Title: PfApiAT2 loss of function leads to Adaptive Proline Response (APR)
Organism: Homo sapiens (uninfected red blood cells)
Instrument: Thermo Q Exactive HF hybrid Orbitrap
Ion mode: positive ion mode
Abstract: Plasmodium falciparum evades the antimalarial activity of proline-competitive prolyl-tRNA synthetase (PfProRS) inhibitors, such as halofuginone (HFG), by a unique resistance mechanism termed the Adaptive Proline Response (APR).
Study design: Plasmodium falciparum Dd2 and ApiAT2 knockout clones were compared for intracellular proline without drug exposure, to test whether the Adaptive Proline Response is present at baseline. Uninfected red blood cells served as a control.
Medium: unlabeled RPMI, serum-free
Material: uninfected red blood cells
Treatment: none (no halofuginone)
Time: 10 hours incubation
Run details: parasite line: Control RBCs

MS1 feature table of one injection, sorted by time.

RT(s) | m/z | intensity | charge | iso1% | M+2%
464 | 223.972 | 1.1e6 | - | - | -
464 | 261.928 | 7.3e5 | - | - | -
464 | 647.291 | 3.1e5 | 1 | 40 | -
465 | 148.060 | 1.0e6 | 1 | 7 | -
465 | 345.889 | 4.5e5 | - | - | -
465 | 114.893 | 2.5e5 | - | - | -
465 | 130.050 | 3.7e5 | - | - | -
465 | 130.159 | 2.0e6 | - | - | -
465 | 646.288 | 9.7e5 | - | - | -
465 | 564.326 | 8.4e5 | 1 | 35 | -
465 | 214.079 | 2.4e5 | - | - | -
465 | 594.744 | 2.3e5 | - | - | -
466 | 195.977 | 1.3e6 | 1 | 6 | 15
466 | 122.921 | 3.9e5 | - | - | -
466 | 512.781 | 2.7e5 | - | - | -
466 | 120.066 | 6.7e5 | - | - | -
466 | 546.353 | 3.4e5 | - | - | -
467 | 342.860 | 2.9e5 | - | - | -
468 | 186.213 | 3.1e5 | - | - | -
468 | 544.338 | 2.5e5 | 1 | 33 | -
468 | 181.961 | 1.4e6 | - | - | -
468 | 644.272 | 3.7e5 | 1 | 31 | -
468 | 186.230 | 2.5e5 | - | - | -
468 | 106.050 | 8.0e5 | - | - | -
468 | 548.311 | 5.1e5 | 1 | 33 | 10
469 | 510.355 | 4.1e5 | 1 | 30 | -
469 | 348.826 | 2.9e5 | - | - | -
469 | 102.128 | 1.9e6 | - | - | -
469 | 165.988 | 3.9e5 | - | - | -
469 | 214.100 | 3.1e5 | - | - | -
469 | 301.094 | 2.9e5 | - | - | -
469 | 186.230 | 2.7e5 | - | - | -
469 | 214.079 | 3.4e5 | - | - | -
469 | 188.068 | 2.7e5 | - | - | -
470 | 158.922 | 1.2e6 | - | - | -
470 | 558.295 | 1.1e6 | 1 | 27 | -
470 | 150.112 | 6.3e5 | - | - | -
470 | 212.843 | 5.3e5 | - | - | -
470 | 102.128 | 2.1e6 | - | - | -
471 | 186.214 | 3.5e5 | - | - | -
